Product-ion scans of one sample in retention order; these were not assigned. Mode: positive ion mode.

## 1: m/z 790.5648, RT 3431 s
Large, above 30% of base peak: 605.6571
Medium, 10-30%: 747.5670, 649.6224, 731.6296
Small, below 10%: 184.0159

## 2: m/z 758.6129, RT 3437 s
Large, above 30% of base peak: 183.9585, 603.5598
Small, below 10%: 634.5753, 699.5219, 698.5831, 617.4268

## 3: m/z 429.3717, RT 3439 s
Large, above 30% of base peak: 341.0826, 318.9521, 411.4200
Medium, 10-30%: 412.3729, 301.2955, 342.1390, 359.1342, 311.3101
Small, below 10%: 393.3399, 208.9910, 371.3468, 388.3643, 135.0237, 191.1680, 177.1351, 369.3855, 383.4021, 373.3422

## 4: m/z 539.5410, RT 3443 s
Large, above 30% of base peak: 282.3390, 283.3174
Medium, 10-30%: 300.3524, 299.3516, 301.3439, 521.6565
Small, below 10%: 520.6560, 284.3091

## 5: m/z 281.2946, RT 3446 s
Large, above 30% of base peak: 265.2888, 264.2605
Medium, 10-30%: 263.2590
Small, below 10%: 207.2036, 165.1060, 123.1564, 183.1683, 193.2095, 95.1230, 170.0961, 163.1967, 128.0768, 254.2325, 203.1580

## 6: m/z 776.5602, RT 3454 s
Large, above 30% of base peak: 392.2830, 385.2585, 183.9779
Medium, 10-30%: 732.5688, 758.6019
Small, below 10%: 733.5735, 184.9782

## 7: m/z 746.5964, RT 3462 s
Large, above 30% of base peak: 184.0030
Medium, 10-30%: 184.9584
Small, below 10%: 505.4217, 185.9736, 504.3945

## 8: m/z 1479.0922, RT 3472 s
Large, above 30% of base peak: 719.7758, 760.8414, 718.7817, 761.7996
Medium, 10-30%: 745.9978, 760.1305, 732.7854, 774.5938, 734.7562, 1420.0726, 720.9810, 747.8406, 775.8381, 902.8882, 733.7074, 943.8956, 745.0461, 746.8828

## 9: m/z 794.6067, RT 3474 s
Large, above 30% of base peak: 653.6244, 183.9980
Medium, 10-30%: 734.5930, 735.6036
Small, below 10%: 652.7073, 750.6495

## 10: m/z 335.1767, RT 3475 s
Large, above 30% of base peak: 279.1527, 243.1915
Medium, 10-30%: 271.2936, 223.1297
Small, below 10%: 277.1995, 281.2358, 215.2335, 317.3728, 205.1345, 213.1252

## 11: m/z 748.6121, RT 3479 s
Large, above 30% of base peak: 183.9433
Medium, 10-30%: 184.9424
Small, below 10%: 185.9363

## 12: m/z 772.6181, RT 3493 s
Large, above 30% of base peak: 183.9816
Medium, 10-30%: 712.6381
Small, below 10%: 184.9811, 631.7253

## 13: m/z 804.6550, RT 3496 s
Large, above 30% of base peak: 605.6116, 390.3076
Medium, 10-30%: 746.6556, 663.5843, 415.3114, 786.6929, 745.5839
Small, below 10%: 619.6735, 184.0009, 761.5306, 787.6097, 419.4196, 418.3256

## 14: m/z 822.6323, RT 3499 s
Large, above 30% of base peak: 183.9735, 763.5945
Medium, 10-30%: 639.6439
Small, below 10%: 184.9189, 681.7214

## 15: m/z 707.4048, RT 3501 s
Large, above 30% of base peak: 351.3506, 690.2538, 322.0090
Medium, 10-30%: 333.3392, 583.5733
Small, below 10%: 561.6201, 609.5732, 184.0217, 587.5611, 566.7139, 688.5967

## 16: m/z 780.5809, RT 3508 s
Large, above 30% of base peak: 388.2925, 389.2956, 387.2892, 262.2530
Medium, 10-30%: 184.0731, 393.2960, 392.2928, 721.5170, 600.5690
Small, below 10%: 394.2977, 146.9818, 295.3201, 597.4808, 95.0850, 121.1011, 294.3149, 250.2541, 119.0853

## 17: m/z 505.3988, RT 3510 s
Large, above 30% of base peak: 487.5014
Medium, 10-30%: 488.5072, 268.3060
Small, below 10%: 455.6527, 497.2808, 447.5361, 445.3033, 470.7654, 281.1836, 473.5056, 151.1430, 211.1968, 417.2343, 235.2416

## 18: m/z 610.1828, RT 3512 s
Large, above 30% of base peak: 355.0699, 221.0844
Medium, 10-30%: 281.0512, 285.0097, 400.9845, 149.0448, 299.0617, 266.9990, 415.0367
Small, below 10%: 239.0950, 418.9948, 147.0656, 344.9766

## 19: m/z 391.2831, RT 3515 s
Large, above 30% of base peak: 294.3185, 148.9675, 279.1437
Medium, 10-30%: 113.1345, 166.9758
Small, below 10%: 261.0651, 71.0510, 373.4437

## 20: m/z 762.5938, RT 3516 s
Large, above 30% of base peak: 184.0028
Medium, 10-30%: 184.9976
Small, below 10%: 663.5369, 577.6235, 295.2955, 294.2736

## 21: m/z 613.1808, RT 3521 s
Large, above 30% of base peak: 357.0674, 358.0678, 356.0703, 355.0699, 221.0843
Medium, 10-30%: 149.0448, 222.0846, 223.0804, 286.0097, 287.0065, 403.9826, 283.0482, 282.0514, 281.0512, 402.9830, 285.0095, 301.0591, 418.0347

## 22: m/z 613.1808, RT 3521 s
Large, above 30% of base peak: 358.1031, 357.0977, 356.1236, 355.1169
Medium, 10-30%: 580.2099
Small, below 10%: 372.2305, 374.1522, 373.2368, 596.2329, 282.1208, 283.1023, 221.1153, 223.1128, 281.0284

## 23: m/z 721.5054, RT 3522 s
Large, above 30% of base peak: 183.9867
Medium, 10-30%: 184.9388, 663.5308
Small, below 10%: 598.6812, 186.0136

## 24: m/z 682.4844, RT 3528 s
Large, above 30% of base peak: 665.5908, 664.7064
Medium, 10-30%: 536.6744, 283.3065, 537.6545, 659.7787, 562.8768, 638.6151
Small, below 10%: 558.7161, 618.6025, 557.5231, 206.1820, 326.0355, 491.8635, 184.0075, 344.2728, 673.0880, 452.6739

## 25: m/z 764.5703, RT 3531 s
Large, above 30% of base peak: 184.0733
Medium, 10-30%: 185.0769, 100.1118
Small, below 10%: 186.0776, 124.9996, 101.1153

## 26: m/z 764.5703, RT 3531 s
Large, above 30% of base peak: 183.9866
Medium, 10-30%: 665.5463, 184.9722, 664.5593
Small, below 10%: 663.5467

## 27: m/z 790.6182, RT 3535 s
Large, above 30% of base peak: 184.0255
Medium, 10-30%: 184.9879

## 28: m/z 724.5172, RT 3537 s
Large, above 30% of base peak: 681.5928, 364.2812
Medium, 10-30%: 361.3258, 600.7030, 599.5891, 665.5811, 706.7044
Small, below 10%: 663.6091, 664.5862, 386.2834, 184.0240, 468.5245, 707.6936, 705.8577, 601.6895, 583.6653, 577.7657, 625.8011

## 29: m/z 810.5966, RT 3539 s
Large, above 30% of base peak: 146.9818, 627.5317, 605.5504
Medium, 10-30%: 751.5242, 184.0734, 810.6012
Small, below 10%: 467.2536

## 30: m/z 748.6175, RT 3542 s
Large, above 30% of base peak: 607.6458, 184.0036
Medium, 10-30%: 184.9940, 606.7038
Small, below 10%: 605.6355, 186.0033

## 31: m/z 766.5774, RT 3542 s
Large, above 30% of base peak: 707.4980, 389.3045, 184.0732, 766.5811, 146.9817
Medium, 10-30%: 361.2736, 561.5233, 378.2763, 668.4745, 583.5059
Small, below 10%: 279.2679, 406.3072, 186.0775, 185.0767, 121.1010, 203.1797, 375.2905, 135.1166

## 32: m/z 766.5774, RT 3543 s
Large, above 30% of base peak: 707.5622, 378.2711, 406.3058
Medium, 10-30%: 389.3337, 748.5881
Small, below 10%: 361.2610, 668.6691, 625.6097, 392.2979

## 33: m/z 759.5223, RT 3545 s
Large, above 30% of base peak: 183.9619, 635.6499
Medium, 10-30%: 605.6597, 613.6431, 741.7888, 185.0532
Small, below 10%: 661.7245, 618.7288, 699.6735, 639.7411, 741.0077, 505.3776

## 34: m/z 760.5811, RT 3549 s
Large, above 30% of base peak: 183.9805
Medium, 10-30%: 184.9482

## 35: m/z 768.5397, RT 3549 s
Large, above 30% of base peak: 627.5319, 605.5506, 709.5145, 164.0083, 146.9818, 563.5400, 120.9661, 184.0734
Medium, 10-30%: 585.5224, 725.5087
Small, below 10%: 441.2376, 265.2522, 145.9979, 443.2535, 97.1010, 645.5435, 461.2638, 95.0853

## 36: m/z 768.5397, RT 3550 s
Large, above 30% of base peak: 709.6389, 725.5782
Medium, 10-30%: 627.6385
Small, below 10%: 708.8279

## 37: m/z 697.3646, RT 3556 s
Large, above 30% of base peak: 323.2931, 680.2306
Medium, 10-30%: 339.9674, 305.2741
Small, below 10%: 678.5033

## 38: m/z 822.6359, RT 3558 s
Large, above 30% of base peak: 183.9606
Medium, 10-30%: 681.6703
Small, below 10%: 763.6177, 639.6819

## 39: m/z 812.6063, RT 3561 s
Large, above 30% of base peak: 752.7207, 753.6579
Medium, 10-30%: 628.7083, 751.9096
Small, below 10%: 629.6868, 627.7394, 184.0493

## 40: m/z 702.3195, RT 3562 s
Large, above 30% of base peak: 339.2892, 702.3208
Medium, 10-30%: 364.2610
Small, below 10%: 311.2624, 266.2851, 138.0537, 104.0688, 617.0217, 572.7718, 95.0488, 316.7955, 339.9196

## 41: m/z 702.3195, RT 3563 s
Large, above 30% of base peak: 364.2667, 339.4033
Medium, 10-30%: 684.5562
Small, below 10%: 390.3872, 685.5856, 392.3795

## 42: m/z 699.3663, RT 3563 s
Large, above 30% of base peak: 682.3862, 323.3253, 681.6589
Medium, 10-30%: 342.0660, 305.3116, 340.1501
Small, below 10%: 341.1382, 680.1613, 224.1146

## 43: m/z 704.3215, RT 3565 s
Large, above 30% of base peak: 365.2560, 563.5963, 364.2929, 686.6932, 184.0187, 685.6686, 366.3251
Medium, 10-30%: 378.3038
Small, below 10%: 341.4044, 643.6555, 668.6525, 589.6270, 574.5433, 313.3416, 266.1227, 644.6475, 478.5769, 648.7842

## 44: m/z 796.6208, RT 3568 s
Large, above 30% of base peak: 184.0023, 655.6575, 736.6390
Medium, 10-30%: 737.6238
Small, below 10%: 735.6663

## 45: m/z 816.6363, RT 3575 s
Large, above 30% of base peak: 184.0179, 757.6437
Medium, 10-30%: 631.6880, 185.0423
Small, below 10%: 773.6480, 186.0127, 693.7146, 798.9415, 432.4458, 799.7455

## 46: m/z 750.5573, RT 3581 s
Large, above 30% of base peak: 707.6232, 364.3142
Medium, 10-30%: 390.2665, 387.2849, 732.7239, 626.5759, 609.7142, 392.3340, 627.5922, 184.0130
Small, below 10%: 649.7789, 663.3745, 668.5316, 361.2797, 414.3360, 514.5012, 690.7102, 689.6800

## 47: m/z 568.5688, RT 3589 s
Large, above 30% of base peak: 550.5554, 284.2948
Medium, 10-30%: 266.2845
Small, below 10%: 302.3053, 300.3263, 532.5446

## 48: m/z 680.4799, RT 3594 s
Large, above 30% of base peak: 662.9036, 663.7311, 608.3829
Medium, 10-30%: 624.5912, 672.2093, 311.3159, 645.6841, 535.5883, 623.6866, 565.9078, 622.4562, 644.9171, 620.6348
Small, below 10%: 621.4244, 664.6079, 602.5936, 495.3134, 626.8368

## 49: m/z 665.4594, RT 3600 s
Large, above 30% of base peak: 497.2717, 496.2690, 553.3350, 552.3322
Medium, 10-30%: 609.3972, 440.2062, 441.2093, 495.2654
Small, below 10%: 608.3951, 665.4516, 439.2041, 309.2780, 311.2935, 551.3303

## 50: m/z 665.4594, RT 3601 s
Large, above 30% of base peak: 609.5150
Medium, 10-30%: 608.5936, 553.4341
Small, below 10%: 552.4803, 647.6015

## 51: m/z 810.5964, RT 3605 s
Large, above 30% of base peak: 146.9818, 627.5315, 605.5504
Medium, 10-30%: 184.0734, 751.5234
Small, below 10%: 467.2531, 810.6056

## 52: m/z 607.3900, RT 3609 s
Large, above 30% of base peak: 551.3283, 607.3907
Medium, 10-30%: 495.2655
Small, below 10%: 439.2030

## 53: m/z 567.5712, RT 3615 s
Large, above 30% of base peak: 310.3738, 282.3525, 328.3692
Medium, 10-30%: 548.6322, 311.3266, 300.3543, 327.3972, 283.3084
Small, below 10%: 549.6177, 329.3525

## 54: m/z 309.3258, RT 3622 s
Large, above 30% of base peak: 309.3264
Small, below 10%: 309.2357, 309.2687, 309.1363, 309.2535, 309.2205, 309.1701

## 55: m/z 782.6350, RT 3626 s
Large, above 30% of base peak: 264.2686
Medium, 10-30%: 252.2688, 602.5876, 390.3089
Small, below 10%: 282.2794, 391.3120, 604.6031, 389.3054, 146.9819, 590.5873, 620.5987, 599.4969, 356.3525

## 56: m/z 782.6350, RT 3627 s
Large, above 30% of base peak: 602.6436, 620.6468
Medium, 10-30%: 393.3094, 723.5704, 392.3314, 604.6079, 394.2902
Small, below 10%: 390.3183, 389.3149, 764.6833, 391.3618, 590.6236, 264.2435, 641.6632

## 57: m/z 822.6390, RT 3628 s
Large, above 30% of base peak: 822.6425
Medium, 10-30%: 184.0733
Small, below 10%: 124.9997

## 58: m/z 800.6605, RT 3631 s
Large, above 30% of base peak: 184.0595, 782.7966, 757.6236, 659.7366
Medium, 10-30%: 620.7047, 185.0347, 781.9305, 758.7330
Small, below 10%: 783.8929, 741.6556, 740.7576, 615.6718, 742.7961, 677.6562, 660.7376, 186.0515, 657.7843, 658.7264

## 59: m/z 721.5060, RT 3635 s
Large, above 30% of base peak: 183.9995
Small, below 10%: 703.7939, 185.0299, 580.7426, 623.6629

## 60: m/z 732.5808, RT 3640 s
Large, above 30% of base peak: 340.2924, 339.2892, 341.2953, 184.0732
Medium, 10-30%: 368.3239, 393.2958, 369.3266, 367.3205
Small, below 10%: 394.2985, 392.2921, 295.3184, 294.3150, 95.0852, 135.1168, 109.1011, 121.1011, 365.2642, 97.1009

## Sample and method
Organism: Homo sapiens
Instrument: LTQ Orbitrap Velos
Time: 18 hours
Treatment: MERS-CoV delta4b mutant infection
Material: Calu-3 2B4 cells
Method: lipidomics, positive mode
Dataset: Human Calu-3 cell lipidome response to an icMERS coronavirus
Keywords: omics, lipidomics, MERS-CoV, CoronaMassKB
